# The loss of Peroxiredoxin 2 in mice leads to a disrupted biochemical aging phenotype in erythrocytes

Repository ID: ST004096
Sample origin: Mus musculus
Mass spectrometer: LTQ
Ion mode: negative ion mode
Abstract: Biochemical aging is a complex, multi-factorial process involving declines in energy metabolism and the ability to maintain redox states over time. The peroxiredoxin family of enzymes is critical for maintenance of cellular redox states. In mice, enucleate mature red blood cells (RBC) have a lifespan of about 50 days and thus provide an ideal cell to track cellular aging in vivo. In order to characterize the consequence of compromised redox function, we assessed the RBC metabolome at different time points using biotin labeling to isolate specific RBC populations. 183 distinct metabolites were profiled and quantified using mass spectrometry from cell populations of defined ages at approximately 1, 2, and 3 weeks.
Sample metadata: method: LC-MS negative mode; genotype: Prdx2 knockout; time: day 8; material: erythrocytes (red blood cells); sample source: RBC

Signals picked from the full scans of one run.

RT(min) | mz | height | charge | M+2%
0.68 | 384.7 | 1.8e4 | - | -
0.68 | 543.7 | 1.8e4 | - | -
0.68 | 642.7 | 1.8e4 | - | -
0.68 | 400.7 | 1.8e4 | - | -
0.68 | 541.7 | 1.7e4 | - | -
0.68 | 510.1 | 1.7e4 | - | -
0.68 | 440.7 | 1.6e4 | - | -
0.68 | 438.6 | 1.6e4 | - | -
0.68 | 641.9 | 1.6e4 | - | -
0.68 | 532.7 | 1.6e4 | - | -
0.68 | 147.1 | 1.5e4 | - | -
0.68 | 588.5 | 1.5e4 | - | -
0.69 | 161.0 | 2.9e5 | 1 | 12
0.69 | 135.0 | 1.1e5 | 1 | 21
0.69 | 260.8 | 7.4e4 | - | -
0.69 | 129.1 | 4.8e4 | - | -
0.69 | 213.0 | 4.2e4 | 1 | -
0.69 | 488.6 | 4.1e4 | - | -
0.69 | 173.0 | 4.0e4 | - | -
0.69 | 344.0 | 3.6e4 | - | -
0.69 | 246.9 | 3.2e4 | - | -
0.69 | 534.6 | 3.1e4 | - | -
0.69 | 692.8 | 2.9e4 | - | -
0.69 | 572.2 | 2.9e4 | - | -
0.69 | 590.6 | 2.8e4 | 1 | -
0.69 | 491.7 | 2.8e4 | - | -
0.69 | 618.4 | 2.6e4 | - | -
0.69 | 555.9 | 2.6e4 | - | -
0.69 | 595.7 | 2.5e4 | - | -
0.69 | 650.4 | 2.5e4 | - | -
0.69 | 503.6 | 2.5e4 | - | -
0.69 | 452.7 | 2.4e4 | - | -
0.69 | 497.6 | 2.4e4 | - | -
0.69 | 632.1 | 2.3e4 | - | -
0.69 | 272.8 | 2.3e4 | - | -
0.69 | 566.3 | 2.3e4 | - | -
0.69 | 658.6 | 2.3e4 | - | -
0.69 | 580.6 | 2.2e4 | - | -
0.69 | 536.7 | 2.1e4 | - | -
0.69 | 548.8 | 2.1e4 | - | -
0.69 | 531.8 | 2.1e4 | - | -
0.69 | 683.8 | 2.0e4 | - | -
0.69 | 519.5 | 2.0e4 | - | -
0.69 | 535.7 | 1.9e4 | - | -
0.69 | 574.0 | 1.9e4 | - | -
0.69 | 731.0 | 1.9e4 | - | -
0.69 | 477.8 | 1.9e4 | - | -
0.69 | 665.5 | 1.8e4 | - | -
0.69 | 334.0 | 1.8e4 | - | -
0.69 | 470.4 | 1.7e4 | - | -
0.69 | 690.0 | 1.7e4 | - | -
0.69 | 601.8 | 1.7e4 | - | -
0.69 | 684.9 | 1.7e4 | - | -
0.69 | 523.9 | 1.7e4 | - | -
0.69 | 707.8 | 1.7e4 | - | -
0.69 | 717.9 | 1.7e4 | - | -
0.69 | 626.6 | 1.7e4 | - | -
0.69 | 598.7 | 1.7e4 | - | -
0.69 | 481.8 | 1.7e4 | - | -
0.69 | 418.0 | 1.6e4 | - | -
0.69 | 360.0 | 1.6e4 | - | -
0.69 | 517.6 | 1.6e4 | - | -
0.69 | 467.7 | 1.5e4 | - | -
0.69 | 390.8 | 1.5e4 | - | -
0.69 | 592.7 | 1.5e4 | - | -
0.69 | 520.7 | 1.5e4 | - | -
0.69 | 699.7 | 1.5e4 | - | -
0.69 | 448.0 | 1.5e4 | - | -
0.69 | 674.7 | 1.5e4 | - | -
0.70 | 353.8 | 4.2e4 | - | -
0.70 | 106.4 | 4.0e4 | - | -
0.70 | 556.3 | 3.5e4 | - | -
0.70 | 636.8 | 2.8e4 | 1 | -
0.70 | 475.7 | 2.7e4 | - | -
0.70 | 432.9 | 2.6e4 | - | -
0.70 | 466.1 | 2.6e4 | - | -
0.70 | 554.9 | 2.5e4 | - | -
0.70 | 583.9 | 2.4e4 | - | -
0.70 | 493.8 | 2.2e4 | - | -
0.70 | 639.9 | 2.2e4 | - | -
0.70 | 755.4 | 2.2e4 | - | -
0.70 | 600.3 | 2.2e4 | - | -
0.70 | 761.5 | 2.1e4 | - | -
0.70 | 840.0 | 2.1e4 | - | -
0.70 | 715.7 | 2.0e4 | - | -
0.70 | 122.1 | 1.9e4 | - | -
0.70 | 769.8 | 1.9e4 | - | -
0.70 | 663.7 | 1.9e4 | - | -
0.70 | 716.7 | 1.9e4 | - | -
0.70 | 589.5 | 1.8e4 | - | -
0.70 | 435.8 | 1.8e4 | 1 | -
0.70 | 629.6 | 1.8e4 | - | -
0.70 | 714.0 | 1.7e4 | - | -
0.70 | 678.0 | 1.7e4 | - | -
0.70 | 585.1 | 1.6e4 | - | -
0.70 | 443.9 | 1.6e4 | - | -
0.70 | 513.8 | 1.6e4 | - | -
0.70 | 777.6 | 1.6e4 | - | -
0.70 | 559.7 | 1.5e4 | - | -
0.70 | 778.5 | 1.5e4 | - | -
0.70 | 624.0 | 1.5e4 | - | -
0.70 | 822.8 | 1.4e4 | - | -
0.70 | 150.9 | 3.9e5 | 1 | -
0.70 | 232.0 | 2.9e5 | 1 | 4
0.70 | 276.1 | 6.8e4 | - | -
0.70 | 307.9 | 5.0e4 | - | -
0.70 | 453.7 | 4.2e4 | - | -
0.70 | 179.0 | 3.9e4 | - | -
0.70 | 285.1 | 3.5e4 | - | -
0.70 | 578.6 | 3.1e4 | - | -
0.70 | 229.9 | 2.9e4 | - | -
0.70 | 183.1 | 2.9e4 | - | -
0.70 | 298.1 | 2.9e4 | - | -
0.70 | 224.2 | 2.7e4 | - | -
0.70 | 593.9 | 2.4e4 | - | -
0.70 | 690.9 | 2.3e4 | - | -
0.70 | 575.7 | 2.2e4 | - | -
0.70 | 653.2 | 2.1e4 | - | -
0.70 | 254.1 | 2.0e4 | - | -
0.70 | 719.6 | 1.9e4 | - | -
0.70 | 794.3 | 1.9e4 | - | -
0.70 | 577.5 | 1.8e4 | - | -
0.70 | 704.8 | 1.8e4 | 1 | -
0.70 | 712.1 | 1.8e4 | - | -
0.70 | 773.0 | 1.8e4 | - | -
0.70 | 664.8 | 1.7e4 | - | -
0.70 | 686.0 | 1.7e4 | - | -
0.70 | 581.4 | 1.7e4 | - | -
0.70 | 508.7 | 1.7e4 | - | -
0.70 | 607.3 | 1.7e4 | - | -
0.70 | 707.4 | 1.6e4 | - | -
0.70 | 598.2 | 1.6e4 | - | -
0.70 | 713.2 | 1.6e4 | - | -
0.70 | 856.2 | 1.6e4 | - | -
0.70 | 149.1 | 1.5e4 | - | -
0.70 | 683.2 | 1.5e4 | - | -
0.70 | 681.5 | 1.5e4 | - | -
0.70 | 434.9 | 1.5e4 | - | -
0.70 | 630.4 | 1.5e4 | - | -
0.70 | 599.8 | 1.5e4 | - | -
0.70 | 437.8 | 1.4e4 | - | -
0.71 | 186.1 | 1.2e6 | 1 | 4
0.71 | 185.3 | 2.7e5 | - | -
0.71 | 269.9 | 2.1e5 | 1 | 5
0.71 | 373.0 | 1.2e5 | 1 | 13
0.71 | 286.0 | 1.0e5 | 1 | 13
0.71 | 411.0 | 7.5e4 | 1 | 25
0.71 | 222.1 | 5.3e4 | 1 | -
0.71 | 395.1 | 5.0e4 | - | -
0.71 | 124.1 | 4.3e4 | - | -
0.71 | 453.5 | 4.1e4 | - | -
0.71 | 219.0 | 3.9e4 | - | -
0.71 | 407.8 | 3.6e4 | - | -
0.71 | 469.6 | 3.5e4 | - | -
0.71 | 456.7 | 3.4e4 | - | -
0.71 | 410.1 | 3.3e4 | - | -
0.71 | 494.9 | 2.9e4 | - | -
0.71 | 678.7 | 2.9e4 | - | -
0.71 | 385.7 | 2.8e4 | - | -
0.71 | 391.9 | 2.6e4 | - | -
0.71 | 574.6 | 2.4e4 | - | -
0.71 | 608.8 | 2.4e4 | - | -
0.71 | 758.8 | 2.3e4 | - | -
0.71 | 485.5 | 2.2e4 | - | -
0.71 | 556.7 | 2.2e4 | - | -
0.71 | 692.1 | 2.1e4 | - | -
0.71 | 189.1 | 2.1e4 | - | -
0.71 | 510.8 | 2.1e4 | - | -
0.71 | 616.7 | 2.1e4 | - | -
0.71 | 657.7 | 2.0e4 | - | -
0.71 | 313.9 | 2.0e4 | - | -
0.71 | 814.4 | 1.9e4 | - | -
0.71 | 167.2 | 1.9e4 | - | -
0.71 | 640.9 | 1.9e4 | - | -
0.71 | 375.9 | 1.8e4 | - | -
0.71 | 703.1 | 1.8e4 | - | -
0.71 | 627.5 | 1.8e4 | - | -
0.71 | 666.5 | 1.8e4 | - | -
0.71 | 694.6 | 1.8e4 | - | -
0.71 | 245.9 | 1.7e4 | - | -
0.71 | 734.1 | 1.7e4 | - | -
0.71 | 352.8 | 1.7e4 | - | -
0.71 | 701.8 | 1.6e4 | - | -
0.71 | 765.8 | 1.6e4 | 1 | -
0.71 | 638.2 | 1.6e4 | - | -
0.71 | 553.1 | 1.5e4 | - | -
0.71 | 710.9 | 1.5e4 | - | -
0.71 | 661.6 | 1.5e4 | - | -
0.71 | 605.3 | 1.5e4 | - | -
0.71 | 808.5 | 1.5e4 | - | -
0.72 | 231.1 | 4.9e4 | - | -
0.72 | 369.8 | 4.8e4 | 1 | -
0.72 | 291.9 | 4.4e4 | - | -
0.72 | 268.0 | 3.9e4 | - | -
0.72 | 252.0 | 3.8e4 | 1 | -
0.72 | 150.4 | 3.2e4 | - | -
0.72 | 594.8 | 2.2e4 | - | -
0.72 | 512.8 | 2.1e4 | - | -
0.72 | 700.7 | 2.0e4 | - | -
0.72 | 662.5 | 2.0e4 | - | -
0.72 | 824.8 | 1.8e4 | - | -
0.72 | 756.5 | 1.8e4 | - | -
0.72 | 722.9 | 1.8e4 | - | -
0.72 | 612.9 | 1.7e4 | - | -
0.72 | 703.9 | 1.7e4 | - | -
0.72 | 482.2 | 1.6e4 | - | -
0.72 | 771.4 | 1.5e4 | - | -
0.72 | 829.2 | 1.5e4 | - | -
0.72 | 582.2 | 1.5e4 | - | -
0.73 | 585.8 | 1.7e4 | - | -
0.73 | 600.8 | 1.7e4 | - | -
0.73 | 706.6 | 1.6e4 | - | -
0.73 | 709.9 | 1.6e4 | - | -
0.73 | 537.2 | 1.6e4 | - | -
0.73 | 656.7 | 1.6e4 | - | -
0.73 | 744.8 | 1.6e4 | - | -
0.73 | 693.6 | 1.5e4 | - | -
0.73 | 388.1 | 1.5e4 | - | -
0.73 | 368.6 | 1.7e4 | - | -
0.76 | 306.1 | 1.5e5 | 1 | -
0.76 | 154.1 | 1.5e4 | - | -
0.77 | 355.1 | 5.0e4 | 1 | -
0.77 | 173.1 | 3.3e4 | - | -
0.77 | 130.2 | 1.8e4 | - | -
0.78 | 346.1 | 1.7e4 | - | -
0.82 | 228.1 | 1.9e4 | - | -
0.83 | 113.1 | 2.6e4 | - | -
0.88 | 288.1 | 2.4e4 | 1 | 3
0.92 | 107.0 | 1.1e5 | - | -
0.92 | 105.2 | 2.3e4 | - | -
0.95 | 263.8 | 1.4e4 | 1 | -
1.00 | 127.2 | 1.9e4 | 1 | -
1.11 | 197.0 | 1.4e4 | - | -
1.12 | 151.1 | 3.7e5 | 1 | 5
1.12 | 302.9 | 1.4e4 | 1 | 22
1.19 | 455.0 | 1.6e4 | 1 | 12
1.22 | 135.1 | 3.4e4 | - | -
1.28 | 168.1 | 7.9e4 | 1 | -
1.28 | 229.8 | 1.4e4 | 1 | -
1.32 | 661.8 | 9.9e5 | 1 | 5
1.39 | 222.8 | 2.0e4 | - | -
1.39 | 218.1 | 3.4e4 | 1 | 3
1.41 | 178.9 | 4.3e4 | 1 | -
1.41 | 194.8 | 3.0e4 | 1 | -
1.42 | 133.2 | 8.4e5 | 1 | -
1.43 | 224.1 | 2.5e4 | 1 | -
1.52 | 138.1 | 6.4e4 | - | -
1.64 | 121.1 | 5.7e4 | - | -
1.64 | 122.4 | 2.4e4 | - | -
1.78 | 435.1 | 4.9e4 | 1 | 10
1.84 | 193.1 | 1.7e4 | - | -
1.89 | 240.1 | 4.0e4 | 1 | -
1.89 | 435.0 | 2.9e4 | 1 | 10
1.90 | 172.2 | 5.9e5 | 1 | 1
1.90 | 345.0 | 2.2e4 | 1 | -
1.90 | 217.9 | 2.0e4 | - | -
1.90 | 233.8 | 1.9e4 | 1 | -
1.90 | 171.3 | 4.8e4 | - | -
2.14 | 417.0 | 2.7e5 | 1 | 4
2.14 | 625.8 | 5.7e4 | 1 | 7
2.15 | 208.2 | 1.7e6 | 1 | 2
2.15 | 253.9 | 7.9e4 | - | -
2.15 | 416.1 | 6.1e4 | - | -
2.15 | 624.8 | 2.6e4 | - | -
2.16 | 207.2 | 1.2e5 | - | -
2.20 | 359.2 | 2.1e4 | 1 | 6
2.53 | 115.2 | 2.8e4 | - | -
2.65 | 122.9 | 7.6e4 | - | -
2.76 | 178.1 | 1.5e4 | - | -
2.86 | 213.1 | 6.6e4 | - | -
2.86 | 274.8 | 4.5e4 | 1 | -
2.90 | 198.1 | 2.6e6 | 1 | -
2.90 | 200.1 | 8.1e5 | 1 | 1
2.90 | 396.8 | 1.6e5 | 1 | -
2.90 | 398.8 | 1.0e5 | 1 | 19
2.90 | 243.8 | 5.9e4 | 1 | 28
2.90 | 259.7 | 5.7e4 | - | -
2.90 | 397.9 | 4.2e4 | - | -
2.90 | 259.0 | 1.9e4 | - | -
2.90 | 261.0 | 1.7e4 | - | -
2.90 | 419.1 | 1.7e4 | 1 | -
3.08 | 226.1 | 2.2e4 | - | -
3.13 | 242.0 | 4.4e5 | 1 | -
3.13 | 244.0 | 4.0e5 | 1 | 1
3.13 | 486.6 | 5.1e4 | 1 | -
3.13 | 484.7 | 2.6e4 | - | -
3.13 | 488.7 | 2.1e4 | 1 | -
3.43 | 106.5 | 2.2e4 | - | -
3.65 | 143.1 | 3.8e4 | - | -
3.81 | 281.2 | 3.7e4 | 1 | -
3.95 | 150.1 | 1.8e4 | - | -
3.95 | 242.3 | 1.9e4 | - | -
4.04 | 158.3 | 3.9e6 | 1 | 1
4.04 | 204.1 | 4.0e4 | 1 | -
4.04 | 157.5 | 6.6e5 | - | -
4.04 | 156.4 | 5.6e4 | - | -
4.04 | 314.9 | 2.2e4 | - | -
4.09 | 143.2 | 1.3e5 | 1 | -
4.14 | 106.5 | 2.5e4 | - | -
4.26 | 253.2 | 1.9e4 | - | -
4.36 | 512.2 | 2.2e4 | 1 | 13
4.37 | 229.0 | 3.5e4 | 1 | -
4.41 | 106.4 | 2.9e4 | - | -
4.53 | 106.4 | 2.5e4 | - | -
4.55 | 211.1 | 2.8e4 | 1 | -
4.59 | 157.2 | 1.2e5 | - | -
4.64 | 293.2 | 1.7e5 | 1 | 4
4.67 | 243.2 | 3.4e5 | 1 | 2
4.72 | 122.4 | 1.5e4 | - | -
4.73 | 305.1 | 4.4e4 | 1 | 5
4.77 | 145.0 | 5.2e4 | - | -
4.79 | 424.8 | 8.2e4 | 1 | -
4.79 | 362.9 | 3.8e4 | - | -
4.80 | 311.2 | 3.0e4 | 1 | -
4.83 | 299.3 | 2.1e4 | 1 | -
4.85 | 313.2 | 4.3e4 | 1 | 7
4.92 | 190.3 | 6.6e6 | 1 | 1
4.92 | 236.1 | 6.2e4 | 1 | -
4.92 | 381.2 | 3.5e4 | 1 | 16
4.92 | 189.5 | 1.7e6 | - | -
4.92 | 188.5 | 1.7e5 | - | -
4.92 | 187.3 | 2.2e4 | - | -
4.92 | 257.3 | 2.2e4 | 1 | -
4.93 | 235.2 | 1.9e4 | - | -
4.95 | 171.2 | 7.9e4 | - | -
4.95 | 297.3 | 2.2e4 | - | -
5.00 | 645.1 | 2.8e4 | 1 | 10
5.00 | 449.2 | 1.9e4 | 1 | -
5.01 | 474.7 | 6.7e4 | 1 | 3
5.01 | 412.8 | 3.7e4 | 1 | -
5.01 | 106.4 | 3.4e4 | - | -
5.01 | 339.2 | 2.4e4 | - | -
5.02 | 277.2 | 2.7e4 | 1 | -
5.04 | 257.2 | 2.2e4 | 1 | -
5.06 | 447.2 | 2.5e4 | 1 | -
5.06 | 211.2 | 1.9e4 | - | -
5.07 | 271.2 | 5.9e4 | 1 | -
5.07 | 279.2 | 5.9e4 | 1 | -
5.07 | 449.2 | 1.8e4 | 1 | -
5.08 | 339.2 | 8.6e4 | 1 | -
5.10 | 377.7 | 3.6e4 | - | -
5.10 | 316.3 | 2.0e4 | - | -
5.11 | 341.2 | 3.1e4 | - | -
5.12 | 277.1 | 6.1e5 | 1 | -
5.12 | 338.7 | 2.8e5 | 1 | -
5.12 | 194.1 | 5.3e4 | 1 | -
5.12 | 185.2 | 3.9e4 | - | -
5.12 | 353.3 | 1.6e4 | 1 | -
5.13 | 149.2 | 4.6e4 | - | -
5.13 | 310.3 | 3.6e4 | - | -
5.14 | 249.2 | 2.6e5 | 1 | -
5.14 | 310.8 | 2.6e5 | 1 | -
5.14 | 301.0 | 2.3e4 | 1 | -
5.14 | 263.2 | 2.1e4 | 1 | -
5.15 | 742.2 | 6.6e4 | 1 | 12
5.16 | 362.8 | 2.9e4 | - | -
5.16 | 106.1 | 1.9e4 | - | -
5.17 | 367.3 | 6.1e4 | 1 | -
5.17 | 378.1 | 1.7e4 | - | -
5.17 | 726.3 | 1.5e4 | 1 | -
5.17 | 378.8 | 2.8e4 | - | -
5.20 | 463.6 | 2.9e4 | 1 | 16
5.20 | 402.1 | 2.7e4 | - | -
5.20 | 305.3 | 1.9e4 | 1 | -
5.20 | 222.4 | 3.1e4 | - | -
5.20 | 398.2 | 1.7e4 | - | -
5.21 | 381.3 | 2.9e5 | 1 | -
5.21 | 424.6 | 1.5e4 | - | -
5.22 | 199.2 | 4.2e5 | 1 | -
5.23 | 646.1 | 1.4e5 | 1 | 12
5.23 | 632.1 | 3.2e4 | 1 | 11
5.24 | 269.3 | 4.2e4 | - | -
5.24 | 455.2 | 2.7e4 | - | -
5.25 | 456.5 | 5.3e5 | - | -
5.25 | 412.8 | 9.3e4 | 1 | -
5.25 | 395.4 | 3.9e4 | - | -
5.25 | 417.1 | 2.7e4 | - | -
5.25 | 326.4 | 2.3e4 | - | -
5.25 | 453.3 | 2.2e4 | - | -
5.25 | 396.5 | 1.9e4 | - | -
5.25 | 475.3 | 1.9e4 | - | -
5.25 | 443.3 | 1.5e4 | - | -
5.26 | 265.3 | 3.5e4 | - | -
5.26 | 357.0 | 3.2e4 | - | -
5.26 | 397.3 | 2.8e4 | - | -
5.27 | 297.2 | 8.8e4 | 1 | -
5.27 | 296.3 | 7.0e4 | - | -
5.27 | 358.9 | 3.8e4 | - | -
5.27 | 250.4 | 3.2e4 | - | -
5.27 | 295.3 | 1.8e4 | - | -
5.27 | 225.2 | 4.4e4 | 1 | -
5.28 | 494.9 | 2.4e4 | - | -
5.29 | 213.2 | 4.0e7 | 1 | 1
5.29 | 426.9 | 2.6e6 | 1 | -
5.29 | 258.9 | 5.8e5 | 1 | -
5.29 | 426.0 | 4.4e5 | - | -
5.29 | 439.4 | 4.6e4 | - | -
5.29 | 328.3 | 4.6e4 | - | -
5.29 | 274.9 | 3.2e4 | - | -
5.29 | 475.2 | 3.1e4 | - | -
